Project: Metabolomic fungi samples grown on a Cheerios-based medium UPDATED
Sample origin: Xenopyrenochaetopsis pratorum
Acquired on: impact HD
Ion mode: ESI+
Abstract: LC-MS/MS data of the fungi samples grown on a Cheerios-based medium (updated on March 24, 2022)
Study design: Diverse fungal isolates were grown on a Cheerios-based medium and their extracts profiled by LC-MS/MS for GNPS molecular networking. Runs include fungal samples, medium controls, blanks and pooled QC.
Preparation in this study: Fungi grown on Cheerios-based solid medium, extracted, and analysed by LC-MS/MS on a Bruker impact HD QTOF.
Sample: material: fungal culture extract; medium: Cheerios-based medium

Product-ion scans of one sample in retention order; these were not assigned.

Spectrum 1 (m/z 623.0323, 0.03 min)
    540.006; 1000
    623.032; 748
    477.990; 399
    558.017; 371
    393.970; 351
    475.994; 327
    413.977; 214
    455.988; 212
    415.972; 201
    331.954; 186
    351.961; 153
    541.008; 110
    289.944; 92
    457.985; 85
    287.950; 73
    373.964; 73
    559.021; 69
    291.940; 65
    329.961; 61
    478.992; 60
    269.936; 57
    333.950; 56
    395.968; 55
    290.932; 54
    353.958; 54
    349.965; 53
    311.950; 52
    371.968; 49
    267.943; 45
    125.992; 44
    411.980; 43
    476.994; 42
    247.934; 41
    391.976; 39
    494.003; 35
    416.966; 34

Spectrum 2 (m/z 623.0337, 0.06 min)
    623.033; 1000
    540.006; 749
    477.991; 343
    558.014; 264
    455.989; 178
    393.972; 149
    475.992; 146
    415.975; 138
    413.976; 123
    541.009; 117
    331.955; 79
    351.960; 72
    478.986; 62
    559.024; 49
    289.943; 39
    457.983; 36

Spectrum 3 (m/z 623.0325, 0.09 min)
    623.031; 1000
    540.007; 907
    477.988; 373
    558.015; 325
    393.969; 156
    475.998; 131
    455.988; 128
    415.974; 124
    413.978; 103
    331.957; 97
    541.006; 82
    478.989; 66
    329.961; 62
    290.930; 60
    289.944; 57
    351.963; 52
    291.938; 48
    353.961; 46
    349.965; 42
    457.979; 41
    311.953; 36

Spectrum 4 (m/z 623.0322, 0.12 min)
    623.033; 1000
    540.006; 831
    477.990; 353
    558.016; 306
    475.994; 211
    393.974; 145
    415.970; 123
    455.988; 118
    541.008; 106
    413.979; 92
    331.956; 86
    289.945; 69
    269.940; 60
    351.962; 53
    457.983; 48
    395.968; 47
    373.965; 47
    349.967; 43
    411.982; 38
    311.946; 37
    559.019; 35

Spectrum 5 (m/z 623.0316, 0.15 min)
    623.034; 1000
    540.006; 871
    558.017; 326
    477.990; 322
    393.972; 227
    475.993; 223
    541.006; 133
    415.975; 132
    455.985; 117
    413.976; 102
    331.956; 83
    457.983; 75
    351.957; 72
    289.944; 59
    373.962; 55
    125.992; 42
    269.937; 39
    309.953; 37

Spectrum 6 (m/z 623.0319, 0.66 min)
    623.031; 1000
    540.006; 760
    558.017; 349
    477.988; 273
    475.994; 217
    393.972; 184
    455.988; 146
    413.979; 140
    415.973; 124
    541.004; 83
    331.957; 81
    289.945; 67
    457.984; 64
    351.960; 64
    559.019; 59
    391.977; 42
    290.929; 40
    352.946; 38
    411.979; 37

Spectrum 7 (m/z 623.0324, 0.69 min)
    623.032; 1000
    540.007; 734
    558.018; 285
    477.991; 282
    393.970; 155
    475.993; 153
    455.987; 128
    413.977; 123
    541.007; 118
    415.974; 107
    331.955; 73
    351.959; 71
    457.984; 59
    291.942; 52
    290.930; 42
    333.953; 41
    292.923; 38
    456.991; 37
    478.985; 37
    353.958; 36
    373.963; 36
    248.982; 35

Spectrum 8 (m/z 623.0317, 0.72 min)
    623.032; 1000
    540.007; 786
    477.990; 284
    558.017; 258
    475.991; 183
    393.970; 150
    455.988; 138
    413.979; 109
    415.973; 100
    541.009; 94
    331.956; 72
    351.960; 72
    457.987; 71
    353.954; 66
    289.942; 52
    329.958; 45
    411.974; 44
    559.024; 44
    291.936; 43
    394.975; 40
    287.948; 38
    391.973; 38

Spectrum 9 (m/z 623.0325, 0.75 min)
    623.031; 1000
    540.006; 897
    477.990; 338
    558.017; 314
    475.993; 242
    455.987; 159
    393.971; 149
    331.954; 137
    413.975; 127
    541.006; 104
    415.972; 97
    289.948; 77
    395.972; 51
    351.962; 50
    287.952; 50
    457.987; 48
    269.939; 46
    290.928; 42

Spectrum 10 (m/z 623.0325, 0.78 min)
    623.032; 1000
    540.007; 835
    477.990; 329
    558.018; 259
    393.971; 198
    475.991; 172
    413.978; 170
    541.013; 126
    415.971; 116
    331.955; 110
    455.987; 105
    289.941; 75
    457.983; 74
    351.959; 68
    125.992; 50
    269.938; 43
    290.932; 41
    353.956; 40

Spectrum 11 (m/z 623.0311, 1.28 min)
    623.032; 1000
    540.006; 801
    477.990; 316
    558.017; 259
    455.987; 180
    393.970; 169
    475.991; 129
    415.972; 119
    541.010; 108
    413.978; 104
    331.955; 91
    457.979; 76
    351.958; 65
    289.948; 51
    478.975; 42
    290.925; 40
    559.015; 39
    269.941; 37
    373.965; 35

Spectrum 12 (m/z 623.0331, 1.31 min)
    623.032; 1000
    540.005; 814
    558.018; 315
    477.990; 287
    393.969; 229
    455.987; 194
    475.995; 162
    413.975; 96
    415.974; 95
    331.952; 90
    541.004; 88
    351.962; 60
    559.015; 53
    478.989; 49
    457.981; 48
    416.958; 46
    269.940; 45

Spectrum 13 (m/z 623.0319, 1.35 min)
    623.034; 1000
    540.006; 778
    477.989; 287
    558.016; 256
    455.987; 170
    393.971; 165
    475.991; 127
    413.980; 125
    415.971; 114
    331.954; 110
    541.009; 96
    351.959; 67
    287.948; 58
    289.944; 52
    349.966; 49
    478.988; 48
    291.941; 44
    457.987; 39
    371.967; 37
    559.020; 33

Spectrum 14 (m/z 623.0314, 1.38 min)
    623.033; 1000
    540.006; 812
    477.989; 360
    558.017; 270
    475.991; 213
    415.972; 138
    541.007; 136
    413.977; 125
    393.973; 115
    455.988; 109
    331.955; 102
    351.960; 70
    289.946; 68
    457.981; 58
    353.957; 48
    329.956; 39
    269.938; 39
    373.960; 37

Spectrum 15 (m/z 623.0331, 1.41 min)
    623.032; 1000
    540.005; 845
    477.990; 292
    558.016; 260
    475.994; 204
    393.970; 175
    413.977; 112
    455.991; 110
    331.955; 74
    541.015; 74
    415.970; 68
    351.961; 68
    289.945; 58
    333.950; 54
    457.987; 51
    476.995; 45
    291.936; 45
    478.985; 41
    290.925; 36
    559.021; 35

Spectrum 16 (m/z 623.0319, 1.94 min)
    623.032; 1000
    540.006; 883
    477.990; 371
    558.014; 313
    475.993; 189
    393.973; 187
    455.987; 166
    415.972; 144
    413.978; 131
    541.011; 116
    351.961; 114
    331.955; 74
    291.935; 61
    457.985; 60
    559.020; 49

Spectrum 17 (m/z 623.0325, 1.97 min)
    623.032; 1000
    540.006; 819
    477.990; 392
    558.017; 320
    475.994; 207
    393.971; 155
    455.989; 128
    413.975; 123
    541.007; 122
    415.973; 105
    331.956; 100
    351.960; 89
    329.961; 60
    269.940; 59
    457.986; 56
    478.991; 56
    289.943; 51
    349.966; 41
    395.964; 41

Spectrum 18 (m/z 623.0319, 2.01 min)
    623.034; 1000
    540.006; 907
    477.988; 393
    558.016; 310
    475.993; 204
    455.984; 154
    393.974; 133
    415.972; 127
    541.008; 108
    413.977; 107
    331.955; 104
    289.944; 69
    351.963; 58
    478.988; 49
    353.958; 49
    559.025; 49
    391.981; 46
    274.937; 40

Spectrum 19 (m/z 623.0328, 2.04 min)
    623.033; 1000
    540.005; 826
    477.989; 356
    558.017; 311
    475.994; 191
    393.972; 155
    455.986; 150
    331.956; 123
    415.972; 118
    413.980; 112
    351.960; 81
    541.010; 74
    395.967; 66
    289.945; 46
    125.992; 44
    291.940; 44
    353.954; 40
    478.987; 37
    457.987; 36

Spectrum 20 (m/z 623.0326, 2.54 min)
    623.030; 1000
    540.007; 801
    477.990; 305
    558.016; 284
    455.986; 181
    475.994; 181
    393.974; 177
    541.009; 134
    413.978; 125
    415.972; 103
    457.982; 75
    125.993; 71
    331.952; 64
    329.959; 59
    290.924; 55
    351.964; 54
    289.946; 51
    269.940; 41
    478.989; 39
    559.016; 37

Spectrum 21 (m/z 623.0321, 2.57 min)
    623.033; 1000
    540.006; 867
    558.015; 317
    477.989; 308
    393.971; 225
    475.994; 220
    455.989; 160
    541.009; 131
    413.974; 125
    415.968; 97
    274.933; 58
    331.954; 54
    289.944; 48
    391.976; 48
    353.960; 47
    414.971; 45
    457.983; 41

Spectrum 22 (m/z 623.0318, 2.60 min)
    623.031; 1000
    540.007; 857
    558.015; 315
    477.989; 284
    393.972; 231
    475.994; 198
    455.988; 123
    541.007; 116
    415.976; 113
    413.976; 89
    457.983; 70
    331.950; 64
    353.956; 61
    289.941; 61
    351.956; 49
    373.962; 41
    269.940; 37

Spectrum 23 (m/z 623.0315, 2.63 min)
    623.032; 1000
    540.007; 848
    477.990; 398
    558.017; 359
    475.995; 233
    455.986; 204
    393.977; 157
    541.005; 143
    415.971; 114
    413.978; 99
    331.957; 97
    289.943; 70
    457.985; 69
    351.961; 66
    416.957; 55
    559.016; 52
    245.937; 47
    352.945; 42

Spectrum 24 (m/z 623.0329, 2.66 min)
    623.033; 1000
    540.005; 843
    558.016; 336
    477.988; 225
    455.989; 163
    393.969; 139
    413.977; 118
    475.993; 110
    415.974; 108
    331.956; 100
    541.002; 98
    351.961; 80
    395.968; 79
    457.986; 70
    289.941; 67
    353.957; 63
    559.021; 52
    269.935; 50
    476.998; 44
    373.968; 43
    333.947; 38
    290.927; 36

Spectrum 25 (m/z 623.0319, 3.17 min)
    623.033; 1000
    540.006; 721
    477.992; 370
    558.018; 246
    475.994; 179
    455.986; 175
    393.971; 141
    541.010; 113
    413.978; 107
    415.975; 94
    331.953; 79
    457.981; 74
    351.960; 62
    478.978; 44
    291.939; 43
    353.958; 43
    289.945; 42
    395.968; 41
    269.937; 40
    333.953; 37
    494.012; 36

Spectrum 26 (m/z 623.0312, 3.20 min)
    623.032; 1000
    540.006; 706
    477.989; 329
    558.014; 267
    475.993; 159
    455.985; 152
    415.974; 135
    393.970; 117
    331.953; 111
    413.976; 94
    541.004; 90
    351.963; 77
    289.942; 50
    353.957; 45
    457.983; 45
    290.929; 40
    311.949; 39
    352.947; 37

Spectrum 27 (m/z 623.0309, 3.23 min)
    623.034; 1000
    540.005; 886
    477.991; 325
    558.017; 246
    475.997; 165
    393.972; 155
    415.972; 138
    455.986; 120
    541.012; 117
    331.953; 114
    413.976; 101
    457.983; 82
    373.960; 56
    125.992; 47
    414.962; 36
    248.915; 35

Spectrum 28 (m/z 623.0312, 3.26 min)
    623.031; 1000
    540.006; 780
    477.990; 310
    558.018; 292
    455.990; 179
    475.993; 169
    393.971; 160
    541.010; 113
    415.975; 95
    413.976; 94
    331.954; 89
    351.959; 75
    457.987; 59
    333.952; 50
    291.942; 50
    289.948; 46
    287.948; 40
    395.965; 39
    269.939; 36
    245.935; 35

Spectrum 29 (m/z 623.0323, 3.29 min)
    623.033; 1000
    540.005; 871
    477.991; 358
    558.016; 249
    455.987; 171
    475.996; 160
    413.976; 147
    415.973; 134
    393.968; 133
    541.006; 98
    331.956; 83
    351.959; 67
    290.929; 64
    373.966; 62
    457.981; 59
    353.953; 50
    329.956; 47
    289.945; 46
    542.009; 41
    391.978; 40
    414.969; 39
    269.937; 36

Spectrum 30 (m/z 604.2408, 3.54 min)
    504.152; 1000
    459.131; 428
    573.222; 406
    505.157; 370
    574.228; 162
    460.138; 137
    556.222; 130
    332.093; 112
    506.160; 95
    558.199; 76
    373.138; 75
    450.142; 73
    557.217; 58
    333.120; 52
    416.121; 50
    476.156; 47
    575.229; 45
    451.143; 39
    572.213; 39
    433.153; 38
    507.165; 35
    488.131; 34
    431.131; 33
    477.162; 32
    486.145; 32
    604.247; 31
    461.138; 28
    489.140; 26
    417.120; 26
    162.055; 24
    535.175; 24
    347.126; 22
    448.162; 22
    487.124; 21
    434.160; 20
    291.093; 20

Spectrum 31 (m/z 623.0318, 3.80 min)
    623.032; 1000
    540.005; 764
    477.991; 243
    558.017; 231
    393.971; 147
    475.996; 139
    541.016; 91
    455.991; 83
    413.976; 78
    415.971; 74
    331.956; 62
    457.988; 55
    351.961; 54
    329.952; 52
    478.978; 49
    373.964; 46
    414.963; 41
    123.043; 41
    289.942; 39
    237.110; 37
    247.934; 35
    290.929; 35
    291.940; 35

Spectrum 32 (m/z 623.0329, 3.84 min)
    623.032; 1000
    540.007; 682
    477.989; 275
    558.018; 221
    475.994; 160
    393.972; 134
    455.985; 126
    413.978; 96
    415.975; 95
    331.956; 82
    541.004; 75
    289.948; 58
    385.181; 40
    291.936; 40
    349.966; 39
    269.938; 38
    351.961; 37
    97.067; 36
    353.963; 34
    197.080; 34
    457.984; 33

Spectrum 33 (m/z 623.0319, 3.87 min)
    623.033; 1000
    540.006; 683
    477.990; 279
    558.018; 178
    455.988; 126
    393.971; 108
    413.978; 101
    475.996; 93
    415.977; 92
    457.985; 68
    331.955; 62
    541.008; 60
    123.041; 48
    197.077; 47
    209.080; 46
    351.957; 46
    478.981; 45
    353.957; 43
    255.123; 39
    291.939; 39
    329.958; 38
    289.943; 34
    290.929; 33
    395.978; 33

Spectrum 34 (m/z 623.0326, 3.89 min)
    623.031; 1000
    540.008; 642
    477.990; 279
    558.016; 212
    455.987; 151
    475.991; 130
    393.969; 129
    413.976; 128
    541.009; 111
    351.964; 89
    415.974; 77
    331.955; 65
    269.935; 52
    478.991; 49
    125.992; 45
    457.983; 43
    416.959; 38
    293.136; 36
    329.967; 36
    123.045; 34
    289.947; 31
    363.177; 30
    311.951; 30
    559.018; 30
    319.149; 30
    307.152; 30

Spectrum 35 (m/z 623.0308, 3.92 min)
    623.032; 1000
    540.006; 747
    477.991; 244
    558.021; 217
    393.973; 148
    413.979; 145
    475.995; 143
    541.013; 124
    415.974; 104
    455.988; 100
    351.960; 94
    289.942; 71
    123.043; 59
    331.955; 58
    209.080; 45
    137.059; 40
    211.093; 37
    559.025; 37

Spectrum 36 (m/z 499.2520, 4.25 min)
    381.208; 1000
    363.196; 656
    409.205; 589
    391.193; 447
    179.071; 360
    211.150; 350
    217.124; 338
    365.211; 281
    382.214; 275
    335.202; 255
    163.075; 243
    441.226; 241
    151.039; 223
    177.092; 222
    337.217; 221
    213.164; 212
    123.043; 209
    325.183; 207
    173.132; 198
    203.109; 194
    237.109; 191
    347.201; 176
    197.080; 161
    353.212; 161
    221.131; 155
    159.116; 150
    171.118; 147
    364.202; 137
    307.169; 125
    187.151; 122
    157.102; 119
    205.125; 119
    283.128; 116
    185.132; 116
    137.058; 115
    373.184; 113

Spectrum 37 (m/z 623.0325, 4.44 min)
    623.033; 1000
    540.006; 866
    477.992; 363
    558.015; 279
    475.992; 231
    455.988; 172
    415.973; 148
    541.010; 125
    413.982; 116
    331.954; 106
    393.972; 101
    621.418; 100
    209.077; 93
    395.968; 54
    269.939; 47
    353.955; 45
    289.946; 45
    309.134; 45
    123.084; 44
    197.079; 43
    274.937; 41
    416.953; 41
    352.952; 40
    351.962; 40
    381.189; 40
    323.146; 38
    237.113; 37

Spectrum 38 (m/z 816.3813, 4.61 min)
    716.293; 1000
    785.363; 550
    717.297; 506
    628.273; 456
    816.383; 200
    786.361; 187
    629.278; 183
    660.304; 163
    672.299; 157
    718.302; 147
    671.269; 137
    608.297; 126
    544.229; 120
    787.369; 113
    123.044; 103
    662.288; 90
    627.262; 88
    770.341; 87
    719.312; 85
    747.302; 85
    757.375; 84
    195.102; 79
    137.057; 74
    489.247; 74
    585.290; 70
    572.275; 68
    609.304; 66
    727.303; 63
    253.143; 62
    673.299; 60
    768.360; 56
    327.145; 53
    518.258; 53
    181.086; 52
    517.236; 52
    661.309; 51

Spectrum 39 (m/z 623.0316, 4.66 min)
    623.032; 1000
    540.006; 785
    558.019; 326
    477.991; 235
    475.995; 186
    455.989; 174
    393.970; 127
    413.977; 84
    415.968; 79
    351.959; 77
    137.057; 71
    541.005; 71
    331.954; 68
    209.080; 67
    323.144; 61
    290.930; 60
    97.067; 58
    353.960; 50
    478.992; 49
    289.944; 44
    495.996; 43
    125.992; 42
    123.040; 39
    329.959; 39
    457.983; 38

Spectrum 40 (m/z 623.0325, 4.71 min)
    623.033; 1000
    540.004; 786
    477.990; 290
    558.016; 284
    475.996; 170
    455.989; 142
    393.974; 137
    415.973; 126
    541.007; 109
    413.972; 74
    351.960; 62
    123.042; 60
    457.984; 55
    478.991; 52
    237.111; 49
    289.944; 49
    329.956; 45
    331.947; 45
    337.165; 44
    223.093; 42
    137.098; 42
    323.144; 40
    181.084; 40
    245.939; 39
    209.079; 38
    621.329; 38
    179.105; 36
    353.156; 35
    279.120; 34
    333.953; 34
    291.941; 34
    186.961; 33
